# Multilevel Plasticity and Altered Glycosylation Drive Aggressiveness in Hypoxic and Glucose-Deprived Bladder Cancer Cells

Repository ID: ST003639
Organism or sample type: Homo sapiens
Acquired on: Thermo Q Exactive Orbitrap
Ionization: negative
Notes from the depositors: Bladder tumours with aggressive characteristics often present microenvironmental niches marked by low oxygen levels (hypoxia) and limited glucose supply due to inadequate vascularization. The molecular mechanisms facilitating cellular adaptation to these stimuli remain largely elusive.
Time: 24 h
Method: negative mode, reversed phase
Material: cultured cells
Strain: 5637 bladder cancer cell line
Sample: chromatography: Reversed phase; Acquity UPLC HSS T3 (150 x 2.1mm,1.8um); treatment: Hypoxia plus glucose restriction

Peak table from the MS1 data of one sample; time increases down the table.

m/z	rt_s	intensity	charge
412.772	962	1.1e5	-
419.749	962	9.4e4	-
454.819	962	9.2e4	-
185.118	962	7.1e4	-
153.912	963	3.8e5	-
296.865	963	1.7e5	-
169.898	963	1.6e5	-
443.772	963	1.5e5	-
121.906	963	8.9e4	-
118.943	963	8.9e4	-
97.959	963	8.0e4	-
447.744	963	8.0e4	-
351.846	963	7.5e4	-
146.024	963	7.3e4	-
358.811	964	1.8e5	-
441.775	964	1.3e5	-
456.755	964	1.0e5	-
261.876	964	8.7e4	-
239.060	964	8.3e4	-
309.870	964	7.8e4	-
247.840	966	3.2e5	-
301.863	966	2.8e5	-
302.821	966	2.1e5	-
391.791	966	1.1e5	-
391.803	966	9.9e4	-
285.817	966	7.5e4	-
330.816	967	4.2e5	-
359.818	967	1.1e5	-
231.854	967	1.0e5	-
96.956	967	6.1e4	-
194.928	968	1.1e5	-
183.877	968	1.0e5	-
212.897	968	9.8e4	-
197.886	968	9.2e4	-
532.766	968	8.8e4	-
303.785	968	8.6e4	-
482.813	968	8.5e4	-
268.920	970	8.3e4	-
230.878	970	7.9e4	-
277.905	970	7.1e4	-
175.978	971	1.6e5	-
218.886	971	1.3e5	-
203.859	971	9.8e4	-
186.930	971	8.5e4	-
178.905	971	7.1e4	-
309.862	971	7.0e4	-
312.816	971	6.6e4	-
204.932	972	2.2e5	-
222.898	972	7.9e4	-
115.076	974	8.4e4	-
98.963	974	7.8e4	-
413.842	974	7.5e4	-
153.894	974	7.2e4	-
245.860	975	1.1e5	-
248.848	975	1.1e5	-
198.906	975	1.0e5	-
213.897	975	9.4e4	-
448.752	975	7.3e4	-
321.873	975	7.3e4	-
350.859	976	9.0e4	-
239.888	976	7.8e4	-
275.918	978	7.9e4	-
226.981	978	6.1e4	-
233.880	979	7.6e4	-
502.763	979	6.8e4	-
310.872	980	7.3e4	-
129.867	980	7.1e4	-
278.881	982	1.1e5	-
198.881	983	8.5e4	-
452.791	983	7.5e4	-
115.920	983	6.4e4	-
162.019	983	6.3e4	-
316.873	984	7.3e4	-
497.793	984	6.1e4	-
122.032	985	7.9e4	-
435.822	985	7.8e4	-
309.870	985	7.3e4	-
226.914	985	5.7e4	-
469.799	987	6.7e4	-
268.920	988	8.2e4	-
121.906	988	7.5e4	-
97.959	988	6.6e4	-
82.953	992	6.3e4	-
100.953	992	6.0e4	-
165.902	993	7.1e4	-
392.835	995	6.6e4	-
242.877	996	7.6e4	-
92.919	996	6.8e4	-
150.920	997	7.7e4	-
226.981	999	6.5e4	-
436.818	1000	6.8e4	-
145.862	1000	6.2e4	-
146.024	1000	5.3e4	-
167.882	1001	7.4e4	-
305.911	1001	5.9e4	-
413.842	1001	5.8e4	-
179.003	1003	1.3e5	-
82.953	1003	7.8e4	-
356.843	1003	7.3e4	-
454.819	1003	7.0e4	-
125.024	1003	6.2e4	-
99.008	1005	7.4e4	-
207.941	1005	7.4e4	-
359.817	1005	6.1e4	-
283.852	1007	6.4e4	-
277.905	1007	6.2e4	-
384.826	1007	5.9e4	-
124.983	1007	5.8e4	-
172.830	1007	5.5e4	-
156.030	1007	5.3e4	-
322.852	1008	7.5e4	-
321.873	1008	7.1e4	-
197.964	1008	6.2e4	-
203.859	1009	5.9e4	-
309.861	1011	9.4e4	-
100.953	1011	7.3e4	-
178.912	1013	9.5e4	-
263.866	1014	6.9e4	-
372.902	1014	5.5e4	-
207.923	1016	8.0e4	-
82.953	1016	6.1e4	-
502.763	1017	7.2e4	-
482.813	1018	6.9e4	-
264.915	1020	5.6e4	-
379.822	1021	6.6e4	-
321.873	1021	5.7e4	-
245.860	1022	6.6e4	-
280.880	1022	6.5e4	-
326.854	1024	6.1e4	-
178.989	1025	2.4e5	-
469.799	1025	6.5e4	-
268.920	1026	8.6e4	-
424.819	1026	7.2e4	-
136.932	1026	6.7e4	-
118.965	1026	5.7e4	-
244.914	1028	6.6e4	-
121.906	1028	6.2e4	-
305.911	1028	6.2e4	-
167.882	1028	6.0e4	-
454.805	1028	6.0e4	-
207.941	1029	7.2e4	-
128.035	1029	7.1e4	-
137.035	1029	6.9e4	-
456.789	1029	6.4e4	-
372.902	1029	6.3e4	-
324.880	1030	7.1e4	-
316.872	1033	6.0e4	-
176.962	1034	1.1e5	-
310.872	1034	7.4e4	-
176.979	1034	7.3e4	-
356.843	1034	6.8e4	-
233.880	1034	6.8e4	-
148.984	1034	6.3e4	-
283.852	1034	6.2e4	-
435.821	1034	6.0e4	-
264.964	1036	6.4e4	-
357.808	1036	6.0e4	-
152.903	1036	5.9e4	-
155.026	1036	5.8e4	-
255.823	1036	5.2e4	-
248.913	1037	8.1e4	-
257.820	1037	6.6e4	-
395.831	1037	5.6e4	-
207.915	1038	8.1e4	-
174.943	1038	7.5e4	-
172.830	1038	7.1e4	-
336.893	1040	6.2e4	-
246.865	1040	5.9e4	-
397.857	1040	5.8e4	-
154.947	1041	6.6e4	-
145.862	1041	6.5e4	-
226.862	1041	6.5e4	-
186.864	1041	6.5e4	-
277.916	1041	6.3e4	-
173.045	1041	5.6e4	-
294.881	1042	6.8e4	-
117.055	1042	6.1e4	-
436.818	1044	7.1e4	-
218.964	1044	6.4e4	-
135.901	1044	5.5e4	-
115.920	1045	6.4e4	-
99.008	1046	5.8e4	-
278.944	1047	5.9e4	-
268.875	1050	6.9e4	-
469.799	1050	6.1e4	-
308.899	1050	5.6e4	-
174.964	1051	6.7e4	-
118.965	1051	6.1e4	-
179.003	1053	1.0e5	-
309.861	1053	1.0e5	-
414.756	1053	5.5e4	-
324.880	1054	7.5e4	-
165.902	1054	5.8e4	-
285.878	1057	7.0e4	-
424.819	1058	6.2e4	-
136.872	1058	6.0e4	-
161.933	1058	5.6e4	-
115.920	1059	6.3e4	-
229.964	1059	5.8e4	-
295.894	1061	6.8e4	-
